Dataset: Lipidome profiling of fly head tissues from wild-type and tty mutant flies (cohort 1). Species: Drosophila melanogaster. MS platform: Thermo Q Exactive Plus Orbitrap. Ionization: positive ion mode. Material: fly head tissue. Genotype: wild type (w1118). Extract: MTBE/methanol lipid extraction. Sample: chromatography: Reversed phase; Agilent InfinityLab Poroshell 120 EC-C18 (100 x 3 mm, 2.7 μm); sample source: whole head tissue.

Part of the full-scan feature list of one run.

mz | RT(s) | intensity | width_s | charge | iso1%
335.033 | 364 | 5.9e4 | 33 | - | -
432.965 | 368 | 6.2e4 | 24 | - | -
316.176 | 376 | 9.3e4 | 13 | 1 | 17
324.084 | 380 | 1.1e5 | 20 | - | -
443.275 | 380 | 7.1e4 | 12 | - | -
330.191 | 383 | 1.1e5 | 16 | - | -
459.165 | 390 | 5.1e5 | 15 | 1 | 27
324.067 | 390 | 6.9e4 | 13 | - | -
377.192 | 391 | 1.6e5 | 11 | 1 | 22
481.147 | 391 | 1.2e5 | 15 | 1 | 30
441.131 | 392 | 1.6e5 | 13 | - | -
501.143 | 392 | 5.7e4 | 14 | - | -
369.097 | 392 | 1.1e5 | 29 | - | -
448.233 | 393 | 1.3e5 | 13 | 1 | 30
403.175 | 393 | 4.5e5 | 17 | 1 | 27
420.201 | 394 | 4.9e5 | 12 | 1 | 23
338.968 | 394 | 3.3e5 | 56 | - | -
331.002 | 394 | 8.5e4 | 16 | - | -
301.068 | 395 | 6.0e4 | 12 | - | -
768.538 | 395 | 5.2e4 | 7 | 1 | 44
442.134 | 395 | 5.0e4 | 11 | - | -
421.317 | 396 | 2.1e5 | 12 | - | -
398.241 | 396 | 1.7e5 | 13 | 1 | 22
465.371 | 396 | 1.1e5 | 13 | - | -
379.215 | 396 | 8.5e4 | 10 | - | -
450.352 | 396 | 5.4e4 | 10 | - | -
378.266 | 396 | 5.0e4 | 15 | - | -
436.196 | 397 | 5.0e4 | 11 | - | -
386.168 | 397 | 5.7e4 | 15 | - | -
431.187 | 397 | 5.4e4 | 12 | - | -
448.290 | 397 | 5.3e4 | 15 | - | -
378.212 | 398 | 3.9e5 | 12 | - | -
406.213 | 398 | 3.8e5 | 12 | - | -
489.304 | 398 | 2.8e5 | 13 | 1 | 19
449.348 | 398 | 1.7e5 | 13 | - | -
413.176 | 398 | 1.4e5 | 13 | - | -
429.207 | 398 | 5.5e4 | 9 | 1 | 27
422.320 | 398 | 5.1e4 | 10 | - | -
418.222 | 398 | 4.1e5 | 12 | 1 | 27
369.170 | 398 | 2.5e5 | 12 | 1 | 23
458.234 | 398 | 1.1e5 | 12 | - | -
394.283 | 398 | 1.0e5 | 12 | 1 | 18
394.244 | 398 | 5.6e4 | 54 | - | -
460.269 | 399 | 4.9e5 | 13 | 1 | 32
500.281 | 399 | 8.9e4 | 15 | - | -
449.217 | 399 | 5.7e4 | 8 | - | -
420.173 | 399 | 4.9e4 | 9 | - | -
790.379 | 399 | 3.0e5 | 9 | 1 | 44
445.233 | 399 | 2.9e5 | 12 | - | -
385.165 | 399 | 1.9e5 | 18 | - | -
446.253 | 399 | 1.7e5 | 13 | - | -
476.292 | 399 | 1.1e5 | 12 | - | -
485.148 | 399 | 9.6e4 | 12 | - | -
476.245 | 399 | 7.0e4 | 13 | - | -
407.215 | 399 | 5.7e4 | 12 | - | -
430.203 | 400 | 1.8e5 | 13 | - | -
448.214 | 400 | 1.6e5 | 13 | - | -
435.158 | 401 | 6.5e4 | 11 | 1 | 34
320.190 | 402 | 1.4e5 | 12 | - | -
360.087 | 402 | 6.6e4 | 9 | - | -
403.280 | 402 | 5.1e4 | 12 | - | -
389.264 | 403 | 1.3e5 | 10 | 1 | 22
324.142 | 403 | 8.7e4 | 11 | - | -
347.217 | 403 | 7.6e4 | 11 | - | -
305.159 | 404 | 6.2e4 | 21 | - | -
446.237 | 406 | 9.4e4 | 20 | - | -
466.176 | 408 | 1.2e5 | 13 | 1 | 25
531.223 | 408 | 6.2e4 | 15 | - | -
399.144 | 408 | 6.1e4 | 43 | - | -
449.149 | 410 | 5.7e4 | 17 | - | -
395.147 | 421 | 5.1e4 | 24 | - | -
373.165 | 422 | 6.7e4 | 16 | - | -
355.154 | 422 | 6.8e4 | 14 | 1 | 24
356.280 | 423 | 6.4e4 | 12 | 1 | 23
370.295 | 423 | 6.0e4 | 12 | - | -
420.202 | 424 | 3.8e5 | 13 | 1 | 25
403.175 | 424 | 3.8e5 | 13 | 1 | 23
331.002 | 428 | 9.6e4 | 47 | - | -
359.206 | 428 | 5.4e4 | 48 | - | -
346.223 | 430 | 6.5e4 | 14 | 1 | 20
327.008 | 432 | 3.0e5 | 60 | 1 | 10
333.300 | 439 | 8.1e4 | 37 | - | -
423.142 | 439 | 7.8e4 | 20 | - | -
332.297 | 441 | 3.8e5 | 39 | - | -
402.228 | 441 | 1.4e5 | 51 | 1 | 27
331.300 | 441 | 9.5e4 | 39 | 1 | 15
332.149 | 443 | 5.6e5 | 59 | 1 | 19
337.105 | 443 | 4.8e5 | 55 | 1 | 21
376.304 | 443 | 5.7e4 | 40 | - | -
302.196 | 444 | 6.2e4 | 89 | - | -
594.161 | 445 | 5.9e4 | 13 | 1 | 37
486.212 | 445 | 1.2e5 | 12 | 1 | 31
369.097 | 445 | 1.0e5 | 13 | - | -
415.212 | 445 | 6.5e4 | 15 | - | -
301.285 | 446 | 5.0e5 | 12 | 1 | 20
304.300 | 446 | 4.9e5 | 17 | 1 | 24
316.126 | 446 | 1.4e5 | 57 | - | -
429.155 | 446 | 6.8e4 | 13 | - | -
624.208 | 446 | 3.4e5 | 22 | 1 | 35
441.155 | 446 | 2.8e5 | 12 | 1 | 26
